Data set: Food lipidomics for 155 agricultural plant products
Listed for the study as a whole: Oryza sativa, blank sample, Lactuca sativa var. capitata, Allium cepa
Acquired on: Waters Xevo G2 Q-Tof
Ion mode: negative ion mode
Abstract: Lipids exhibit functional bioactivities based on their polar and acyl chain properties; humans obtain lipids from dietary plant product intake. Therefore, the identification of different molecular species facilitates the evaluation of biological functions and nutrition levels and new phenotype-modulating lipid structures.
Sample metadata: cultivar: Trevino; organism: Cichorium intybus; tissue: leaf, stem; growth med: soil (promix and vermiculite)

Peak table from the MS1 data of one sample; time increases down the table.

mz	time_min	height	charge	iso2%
195.816	7.39	2.4e2	-	-
320.721	7.39	2.3e2	-	-
937.541	7.39	2.5e2	-	-
1065.836	7.39	2.0e2	-	-
769.431	7.40	3.2e2	-	-
1444.934	7.40	2.7e2	-	-
691.438	7.40	2.8e2	-	-
842.585	7.40	1.7e2	-	-
180.838	7.41	7.4e2	-	-
672.476	7.41	6.1e2	-	-
148.051	7.41	2.0e2	-	-
1448.989	7.41	3.1e2	-	-
670.459	7.41	3.0e2	-	-
696.464	7.42	5.6e2	-	-
197.809	7.42	3.9e2	-	-
199.807	7.42	3.8e2	-	-
627.579	7.42	2.6e2	-	-
673.497	7.42	2.2e2	-	-
761.451	7.42	1.7e2	-	-
758.460	7.43	3.1e2	-	-
144.884	7.43	3.0e2	-	-
698.476	7.43	3.5e2	-	-
546.497	7.43	2.2e2	-	-
870.626	7.44	5.1e2	-	-
1446.963	7.44	2.6e2	-	-
793.419	7.44	2.6e2	-	-
561.529	7.44	2.5e2	-	-
130.039	7.44	2.2e2	-	-
669.448	7.44	6.9e2	-	-
573.523	7.44	2.0e2	-	-
587.510	7.45	1.8e2	-	-
1445.945	7.45	3.9e2	1	-
951.512	7.45	2.8e2	-	-
937.526	7.45	2.5e2	-	-
1444.926	7.45	1.9e2	-	-
697.486	7.45	5.2e2	-	-
107.024	7.45	1.7e2	-	-
546.498	7.46	4.3e2	-	-
124.052	7.46	3.1e2	-	-
694.462	7.46	5.8e2	-	-
1449.981	7.46	3.6e2	1	-
197.807	7.46	3.0e2	-	-
142.882	7.46	2.5e2	-	-
824.551	7.47	1.5e2	-	-
981.784	7.47	5.3e2	-	-
947.735	7.47	4.2e2	-	-
937.539	7.47	3.1e2	-	-
699.488	7.47	2.4e2	-	-
946.730	7.48	4.0e2	-	-
1448.983	7.48	2.8e2	-	-
176.842	7.48	6.8e2	-	-
195.811	7.48	3.6e2	-	-
142.885	7.48	3.0e2	-	-
573.529	7.48	2.9e2	-	-
938.534	7.49	2.8e2	1	-
1450.981	7.49	2.0e2	-	-
137.033	7.49	2.0e2	-	-
868.617	7.49	1.5e2	-	-
691.428	7.50	4.2e2	-	-
769.435	7.50	2.2e2	-	-
982.774	7.50	3.7e2	-	-
670.456	7.50	2.9e2	-	-
1448.960	7.50	2.8e2	-	-
1443.949	7.50	2.3e2	-	-
845.697	7.51	4.4e2	-	-
101.931	7.51	1.8e2	-	-
231.934	7.51	1.7e2	-	-
673.484	7.51	3.8e2	-	-
871.631	7.51	3.3e2	-	-
159.979	7.51	1.5e2	-	-
957.764	7.52	5.1e2	-	-
199.805	7.52	2.8e2	-	-
320.712	7.52	1.9e2	-	-
947.725	7.52	4.5e2	-	-
546.496	7.52	3.0e2	-	-
545.501	7.53	6.2e2	-	-
1449.982	7.53	3.5e2	-	-
946.740	7.53	3.3e2	-	-
938.546	7.53	3.0e2	-	-
144.883	7.53	2.9e2	-	-
322.717	7.53	2.2e2	-	-
846.699	7.53	1.8e2	-	-
934.746	7.53	1.5e2	-	-
972.754	7.54	3.9e2	1	-
106.042	7.54	2.1e2	-	-
696.478	7.54	6.0e2	-	-
1443.919	7.54	3.1e2	-	-
1091.857	7.55	2.2e2	-	-
699.508	7.55	1.6e2	-	-
944.770	7.55	5.6e2	-	-
1447.975	7.55	3.9e2	-	-
976.818	7.55	1.9e2	-	-
870.629	7.56	5.3e2	-	-
793.431	7.56	2.3e2	-	-
953.512	7.56	2.2e2	-	-
1444.897	7.56	2.2e2	-	-
842.598	7.56	1.5e2	-	-
692.454	7.57	1.8e2	-	-
943.764	7.57	5.4e2	-	-
1446.949	7.57	3.8e2	-	-
237.870	7.57	2.2e2	-	-
843.595	7.57	1.6e2	-	-
221.844	7.57	1.5e2	-	-
754.435	7.57	1.5e2	-	-
601.555	7.58	6.3e2	-	-
1089.857	7.58	4.5e2	1	-
969.773	7.58	1.9e2	-	-
814.541	7.58	1.5e2	-	-
945.736	7.58	7.0e2	-	-
180.840	7.58	6.1e2	-	-
767.410	7.58	2.2e2	-	-
182.837	7.58	1.8e2	-	-
868.603	7.58	1.6e2	-	-
545.502	7.58	6.8e2	-	-
187.939	7.58	2.8e2	-	-
137.010	7.58	2.4e2	-	-
674.492	7.58	1.9e2	-	-
792.424	7.59	1.6e2	-	-
947.749	7.59	3.8e2	-	-
871.630	7.59	3.2e2	-	-
320.721	7.59	2.2e2	-	-
144.880	7.60	2.7e2	-	-
1449.978	7.60	3.6e2	-	-
769.426	7.60	3.4e2	-	-
699.494	7.60	2.6e2	-	-
692.432	7.60	2.1e2	-	-
1447.944	7.60	5.2e2	1	-
723.482	7.60	3.9e2	-	-
700.501	7.60	2.4e2	-	-
946.739	7.61	3.4e2	-	-
197.807	7.61	3.4e2	-	-
1450.984	7.61	3.1e2	-	-
951.490	7.61	2.7e2	-	-
947.723	7.61	1.9e2	-	-
951.520	7.62	2.7e2	-	-
722.488	7.62	1.6e2	-	-
231.935	7.62	2.3e2	-	-
691.430	7.63	6.0e2	-	-
138.025	7.63	2.5e2	-	-
322.711	7.63	1.5e2	-	-
197.811	7.63	6.4e2	-	-
670.456	7.63	4.4e2	-	-
947.749	7.64	2.4e2	-	-
195.811	7.64	5.4e2	-	-
231.930	7.64	2.5e2	-	-
545.492	7.65	5.0e2	-	-
320.718	7.65	3.7e2	-	-
142.882	7.65	3.1e2	-	-
734.464	7.65	2.0e2	-	-
106.042	7.65	1.8e2	-	-
1476.027	7.65	2.6e2	-	-
127.053	7.65	2.6e2	-	-
758.452	7.65	2.3e2	-	-
1525.131	7.65	1.8e2	-	-
729.430	7.65	1.8e2	-	-
219.845	7.65	1.7e2	-	-
1476.996	7.66	4.1e2	-	-
692.433	7.66	2.3e2	-	-
199.804	7.66	1.7e2	-	-
1523.061	7.66	1.6e2	-	-
197.806	7.66	2.8e2	-	-
144.883	7.66	2.8e2	-	-
1447.942	7.66	3.5e2	-	-
546.509	7.66	2.2e2	-	-
975.818	7.66	1.7e2	1	-
672.475	7.67	5.9e2	-	-
691.443	7.67	3.0e2	-	-
937.534	7.68	4.2e2	1	-
694.435	7.68	3.2e2	-	-
756.437	7.68	2.8e2	-	-
674.487	7.68	1.7e2	-	-
130.047	7.68	1.6e2	-	-
1445.947	7.69	1.6e2	-	-
673.466	7.69	2.7e2	-	-
1115.842	7.70	2.0e2	-	-
100.930	7.71	6.9e2	-	-
134.037	7.71	2.7e2	-	-
107.029	7.71	2.1e2	-	-
871.645	7.71	2.5e2	-	-
951.489	7.71	1.9e2	-	-
485.284	7.71	1.9e2	-	-
187.943	7.72	2.7e2	-	-
758.467	7.72	2.1e2	-	-
136.053	7.72	1.5e2	-	-
955.771	7.72	5.1e2	-	-
845.713	7.72	5.0e2	-	-
691.433	7.72	3.7e2	-	-
729.424	7.72	2.0e2	-	-
696.464	7.72	4.3e2	-	-
756.439	7.72	2.6e2	-	-
150.068	7.72	1.6e2	-	-
951.515	7.72	1.5e2	-	-
180.840	7.73	6.6e2	-	-
1281.992	7.73	2.0e2	-	-
958.770	7.74	3.7e2	-	-
956.739	7.74	3.6e2	-	-
870.629	7.74	3.1e2	-	-
1449.993	7.74	2.6e2	-	-
157.931	7.74	1.5e2	-	-
109.044	7.75	6.1e2	-	-
1444.952	7.75	1.6e2	-	-
1447.968	7.75	3.7e2	-	-
137.035	7.76	2.3e2	-	-
124.051	7.76	1.5e2	-	-
957.759	7.76	4.6e2	-	-
694.463	7.77	4.8e2	-	-
697.488	7.77	4.8e2	-	-
146.881	7.77	2.0e2	-	-
870.610	7.77	5.5e2	-	-
1448.930	7.77	5.4e2	-	-
199.807	7.77	3.1e2	-	-
692.449	7.77	1.8e2	-	-
545.499	7.77	5.3e2	-	-
148.049	7.77	1.8e2	-	-
485.280	7.78	3.2e2	-	-
563.574	7.78	2.6e2	-	-
732.432	7.78	2.0e2	-	-
842.580	7.78	1.9e2	-	-
142.885	7.78	3.9e2	-	-
182.837	7.78	1.6e2	-	-
947.755	7.79	2.6e2	-	-
957.794	7.79	2.6e2	-	-
134.035	7.80	3.1e2	-	-
148.052	7.80	1.9e2	-	-
691.440	7.80	3.6e2	-	-
144.883	7.80	2.6e2	-	-
231.930	7.80	2.2e2	-	-
951.526	7.80	2.1e2	-	-
871.637	7.80	2.0e2	-	-
535.547	7.81	3.9e2	-	-
661.653	7.81	3.7e2	-	-
672.468	7.81	7.0e2	-	-
124.051	7.81	1.6e2	-	-
696.475	7.82	6.2e2	-	-
692.430	7.82	5.3e2	-	-
769.440	7.82	2.0e2	-	-
1462.014	7.82	1.9e2	-	-
791.412	7.82	4.5e2	-	-
127.050	7.82	1.7e2	-	-
545.492	7.83	5.1e2	-	-
969.785	7.83	4.0e2	-	-
958.786	7.83	2.8e2	-	-
136.052	7.83	2.6e2	-	-
751.629	7.84	3.5e2	-	-
937.533	7.84	3.4e2	-	-
952.515	7.84	2.8e2	-	-
1451.013	7.84	1.6e2	-	-
747.622	7.84	4.2e2	-	-
1446.951	7.84	1.9e2	1	-
123.054	7.85	2.5e2	-	-
657.618	7.85	1.8e2	-	-
535.545	7.86	3.6e2	-	-
697.483	7.87	4.3e2	-	-
144.883	7.87	3.4e2	-	-
142.875	7.88	3.2e2	-	-
938.531	7.88	4.1e2	1	-
937.546	7.88	3.5e2	-	-
670.460	7.88	3.0e2	-	-
139.009	7.88	1.9e2	-	-
970.792	7.88	4.2e2	-	-
159.977	7.89	2.5e2	-	-
106.042	7.89	2.5e2	-	-
870.627	7.90	3.1e2	1	-
983.797	7.90	6.0e2	1	37
201.955	7.90	1.9e2	-	-
107.021	7.90	1.7e2	-	-
657.616	7.91	1.9e2	-	-
769.441	7.91	2.3e2	-	-
767.409	7.91	1.8e2	-	-
1448.985	7.91	1.6e2	-	-
1117.905	7.92	4.1e2	-	-
699.494	7.92	2.6e2	-	-
975.774	7.92	1.7e2	-	-
696.479	7.93	6.1e2	-	-
673.479	7.93	4.8e2	-	-
734.461	7.93	1.8e2	-	-
158.977	7.93	6.3e2	-	-
123.058	7.93	2.0e2	-	-
1447.954	7.93	1.5e2	-	-
669.453	7.94	6.6e2	-	-
320.714	7.94	2.6e2	-	-
322.715	7.94	2.1e2	-	-
201.958	7.94	2.5e2	-	-
698.479	7.94	2.2e2	-	-
756.453	7.94	1.8e2	-	-
158.973	7.95	6.3e2	-	-
870.618	7.95	3.6e2	-	-
974.769	7.95	2.6e2	1	-
144.883	7.95	2.1e2	-	-
124.053	7.95	1.6e2	-	-
963.778	7.95	1.6e2	-	-
1000.788	7.95	2.2e2	-	-
672.469	7.96	4.0e2	-	-
134.039	7.96	2.5e2	-	-
937.528	7.96	2.3e2	-	-
1446.974	7.96	2.0e2	-	-
691.429	7.96	1.8e2	-	-
1443.933	7.96	3.9e2	-	-
985.812	7.96	3.2e2	-	-
961.756	7.96	3.7e2	-	-
199.807	7.96	2.4e2	-	-
791.433	7.97	3.0e2	-	-
187.946	7.97	1.7e2	-	-
123.053	7.97	1.6e2	-	-
130.043	7.97	1.6e2	-	-
106.040	7.98	2.0e2	-	-
938.530	7.98	1.6e2	-	-
689.686	7.98	3.6e2	-	-
134.894	7.98	2.5e2	-	-
546.493	7.99	1.9e2	-	-
975.779	7.99	1.6e2	-	-
144.880	7.99	2.5e2	-	-
322.723	7.99	2.1e2	-	-
656.608	7.99	1.8e2	-	-
770.450	8.00	3.4e2	-	-
891.697	8.00	3.4e2	-	-
963.763	8.00	2.0e2	-	-
107.026	8.00	1.7e2	-	-
139.008	8.00	1.6e2	-	-
961.767	8.01	3.1e2	-	-
892.713	8.01	3.1e2	-	-
148.051	8.01	1.6e2	-	-
320.721	8.02	3.8e2	-	-
758.470	8.02	1.9e2	-	-
951.526	8.02	1.6e2	-	-
845.709	8.02	3.8e2	-	-
691.441	8.02	4.9e2	1	-
143.949	8.02	2.3e2	-	-
908.693	8.02	1.5e2	-	-
938.550	8.03	2.1e2	-	-
699.509	8.03	1.6e2	-	-
696.472	8.04	6.1e2	-	-
119.027	8.04	1.5e2	-	-
985.802	8.04	3.0e2	-	-
320.714	8.04	2.3e2	-	-
753.427	8.04	1.9e2	-	-
286.758	8.04	1.7e2	-	-
115.918	8.05	3.0e2	-	-
937.525	8.05	3.3e2	-	-
142.882	8.05	2.6e2	-	-
795.416	8.05	2.1e2	-	-
819.548	8.05	1.8e2	-	-
891.721	8.06	3.2e2	-	-
123.056	8.06	1.8e2	-	-
734.464	8.06	1.8e2	-	-
983.804	8.06	6.7e2	1	-
691.445	8.07	3.8e2	-	-
146.878	8.07	1.7e2	-	-
694.454	8.07	4.6e2	-	-
937.536	8.07	3.9e2	-	-
123.060	8.07	2.8e2	-	-
159.977	8.07	2.6e2	-	-
101.935	8.07	2.1e2	-	-
983.790	8.08	6.5e2	1	-
975.832	8.08	5.1e2	1	-
144.882	8.08	3.4e2	-	-
322.719	8.08	2.4e2	-	-
699.495	8.09	2.6e2	-	-
150.066	8.09	2.4e2	-	-
187.944	8.09	2.2e2	-	-
975.760	8.09	1.6e2	-	-
985.810	8.09	1.8e2	-	-
791.404	8.09	1.7e2	-	-
697.482	8.10	6.8e2	1	-
139.004	8.10	1.5e2	-	-
670.456	8.10	3.9e2	-	-
833.522	8.10	1.5e2	-	-
545.494	8.10	3.6e2	-	-
951.511	8.10	2.3e2	-	-
674.486	8.11	2.5e2	-	-
320.711	8.11	2.0e2	-	-
142.884	8.11	2.0e2	-	-
793.422	8.11	1.8e2	-	-
148.051	8.11	1.8e2	-	-
197.806	8.11	1.8e2	-	-
870.622	8.11	2.0e2	-	-
845.724	8.12	2.2e2	-	-
673.487	8.12	5.2e2	-	-
106.040	8.13	4.4e2	-	-
813.407	8.13	4.2e2	-	-
144.885	8.13	3.1e2	-	-
1551.073	8.13	2.6e2	-	-
485.292	8.13	2.4e2	-	-
697.644	8.13	1.8e2	-	-
780.452	8.14	1.7e2	-	-
699.497	8.14	1.6e2	-	-
756.451	8.15	2.8e2	-	-
937.533	8.15	2.7e2	-	-
322.711	8.15	1.9e2	-	-
791.417	8.15	2.1e2	-	-
136.051	8.15	1.9e2	-	-
939.555	8.16	3.7e2	-	-
124.051	8.16	1.6e2	-	-
793.445	8.16	3.1e2	-	-
123.052	8.16	1.5e2	-	-
106.042	8.17	4.1e2	-	-
698.491	8.17	3.8e2	-	-
320.710	8.17	2.5e2	-	-
729.433	8.17	3.8e2	-	-
670.461	8.17	3.2e2	-	-
